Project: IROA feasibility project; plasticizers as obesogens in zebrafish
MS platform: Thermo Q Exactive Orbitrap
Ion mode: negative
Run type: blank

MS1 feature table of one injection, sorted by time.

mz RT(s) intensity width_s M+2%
159.980 554 1.6e4 158 -
339.037 554 1.1e4 2 -
121.041 554 8.7e3 7 -
78.958 555 1.5e4 12 -
125.097 555 1.1e4 2 -
96.960 556 4.4e4 6 -
90.998 557 2.0e4 1 -
92.928 557 1.7e4 6 -
82.971 557 1.5e4 7 -
143.071 558 1.2e4 21 -
213.075 558 8.7e3 4 -
231.124 558 8.5e3 2 -
229.108 559 1.2e4 3 -
145.087 559 5.2e4 10 -
84.990 559 2.1e4 114 -
112.989 560 6.2e4 8 -
92.025 560 4.3e4 5 -
508.876 560 1.4e4 103 -
83.036 561 1.7e4 4 -
75.008 562 1.2e4 58 -
113.018 563 1.5e4 69 -
199.097 563 4.0e4 4 -
107.044 563 9.3e3 3 -
345.227 564 9.6e3 2 -
92.025 564 4.6e4 4 -
300.901 564 1.8e4 204 -
326.903 564 9.7e3 9 -
92.025 565 4.2e4 2 -
93.007 565 3.7e4 32 -
78.958 565 1.4e4 1 -
243.124 566 2.4e4 3 -
100.004 567 2.7e4 114 -
78.958 567 1.5e4 2 -
173.082 567 1.0e4 10 -
345.227 567 9.0e3 2 -
90.998 568 2.4e4 29 -
112.979 568 2.0e4 58 -
255.085 568 1.2e4 5 -
213.113 568 9.1e3 2 -
169.087 569 1.9e4 7 -
168.003 569 1.1e4 31 -
214.144 569 2.1e4 2 -
188.101 569 8.7e3 3 -
343.213 570 7.0e4 5 -
83.036 570 1.8e4 13 -
96.960 570 4.3e4 28 -
227.093 570 7.7e4 3 -
246.936 571 8.6e3 7 -
112.989 571 6.0e4 7 -
78.958 572 1.6e4 5 -
88.003 573 3.7e4 36 -
157.087 573 8.4e3 5 -
78.958 573 1.3e4 3 -
101.981 573 9.8e3 4 -
193.050 573 9.2e3 3 -
154.014 573 9.4e3 7 -
90.981 574 1.6e4 135 -
92.025 575 4.4e4 3 -
243.124 576 2.7e4 2 -
94.925 576 1.2e4 44 -
191.946 576 1.2e4 27 -
199.097 576 1.0e4 3 -
78.958 576 1.4e4 2 -
241.108 576 8.5e3 2 -
143.108 577 9.1e3 3 -
92.025 577 3.8e4 2 -
163.063 577 9.1e3 3 -
83.036 577 1.5e4 1 -
189.017 577 9.4e3 8 -
78.958 579 1.5e4 3 -
92.025 580 4.3e4 3 -
343.213 580 3.2e4 2 -
78.958 580 1.4e4 4 -
171.103 580 5.3e4 15 -
239.091 580 9.5e3 7 -
112.989 581 6.4e4 6 -
189.114 581 3.4e4 15 -
296.890 582 8.6e3 3 -
199.097 582 1.9e4 3 -
227.090 582 1.5e4 4 -
288.936 582 9.2e3 2 -
159.102 582 7.9e4 4 -
237.113 583 8.0e4 3 -
305.101 583 1.1e4 3 -
212.020 583 1.1e4 5 -
193.090 584 2.8e4 3 -
78.958 584 1.2e4 1 -
225.113 584 8.8e3 3 -
87.008 586 2.9e4 152 -
309.101 587 2.0e4 2 -
92.025 588 4.7e4 9 -
92.007 588 8.1e4 6 -
78.958 588 1.4e4 4 -
112.999 588 7.1e4 153 -
576.863 589 1.1e4 8 -
127.077 590 1.7e4 7 -
213.113 590 1.2e4 4 -
78.958 590 1.2e4 3 -
141.050 590 1.8e4 17 -
91.030 590 1.2e4 70 -
127.051 592 1.0e4 3 -
92.025 592 4.5e4 3 -
223.095 592 3.2e4 2 -
96.960 594 4.1e4 7 -
228.994 594 3.0e4 32 -
187.134 594 2.3e4 2 -
78.958 594 1.5e4 8 -
185.082 594 1.2e4 3 -
92.025 594 4.5e4 2 -
91.026 594 1.6e4 115 -
88.988 594 6.6e4 2 -
82.971 595 1.4e4 42 -
88.988 597 6.9e4 2 -
253.108 597 2.3e4 3 -
94.980 597 1.7e4 189 -
343.213 597 3.5e4 3 -
213.056 598 2.1e4 3 -
239.093 599 1.3e4 3 -
241.108 599 4.3e4 2 -
78.958 600 1.3e4 2 -
150.002 600 2.3e4 7 -
92.025 600 4.9e4 11 -
142.041 600 9.8e3 3 -
90.998 601 2.4e4 3 -
205.012 601 8.4e3 6 -
96.960 601 4.6e4 22 -
155.071 601 1.9e4 5 -
88.988 602 5.9e4 8 -
126.881 602 8.6e3 4 -
112.989 603 6.0e4 8 -
173.118 603 4.1e4 3 -
137.024 603 6.6e4 13 -
228.160 603 2.8e4 2 -
211.098 603 2.4e4 3 -
171.103 603 7.0e4 3 -
167.108 603 9.2e3 3 -
259.876 603 8.6e3 6 -
112.999 604 6.5e4 17 -
78.958 604 1.3e4 4 -
415.232 604 8.7e3 2 -
347.243 604 7.0e4 2 -
378.919 604 4.9e4 248 -
514.895 606 2.0e4 220 -
92.025 607 5.1e4 3 -
375.170 607 1.0e4 3 -
98.024 608 1.6e4 9 -
82.971 608 1.5e4 11 -
223.097 608 1.4e4 2 -
296.890 608 9.4e3 4 -
112.989 609 6.0e4 4 -
92.025 610 5.2e4 3 -
251.096 610 2.1e4 2 -
78.958 611 1.4e4 4 -
83.036 612 1.8e4 44 -
112.989 613 6.2e4 6 -
533.130 613 2.2e4 3 -
128.959 613 2.0e4 420 -
97.040 614 1.3e4 35 -
92.025 614 5.6e4 4 -
171.103 615 1.3e4 4 -
347.243 615 5.7e4 2 -
239.092 615 2.6e4 3 -
221.082 615 1.0e4 2 -
181.087 615 2.3e4 5 -
90.998 616 2.3e4 6 -
82.971 616 1.5e4 14 -
159.102 617 1.4e4 8 -
88.988 617 5.2e4 9 -
213.114 617 2.4e4 2 -
83.024 617 7.6e4 20 -
281.002 617 3.5e4 7 -
112.979 617 2.4e4 31 -
155.071 618 2.6e4 5 -
264.012 618 6.0e4 8 -
332.001 618 1.7e4 7 -
78.958 618 1.4e4 9 -
181.001 618 1.4e4 8 -
180.030 619 2.5e4 9 -
253.983 619 1.2e4 7 -
211.134 619 1.0e4 3 -
259.876 620 8.7e3 13 -
92.025 620 5.8e4 9 -
436.877 620 1.1e4 12 -
225.113 622 2.3e4 2 -
78.958 622 1.4e4 2 -
90.998 623 2.2e4 2 -
178.842 623 9.1e3 11 -
449.277 624 5.3e4 2 -
92.928 624 1.6e4 67 -
439.246 624 1.4e4 2 42
201.114 625 1.1e4 5 -
92.025 625 5.6e4 2 -
211.098 626 4.6e4 3 -
78.958 626 1.3e4 4 -
119.010 627 1.5e4 6 -
285.134 627 1.1e4 2 -
213.114 627 9.3e3 3 -
178.842 627 9.6e3 4 -
92.928 627 1.6e4 11 -
98.024 627 1.5e4 83 -
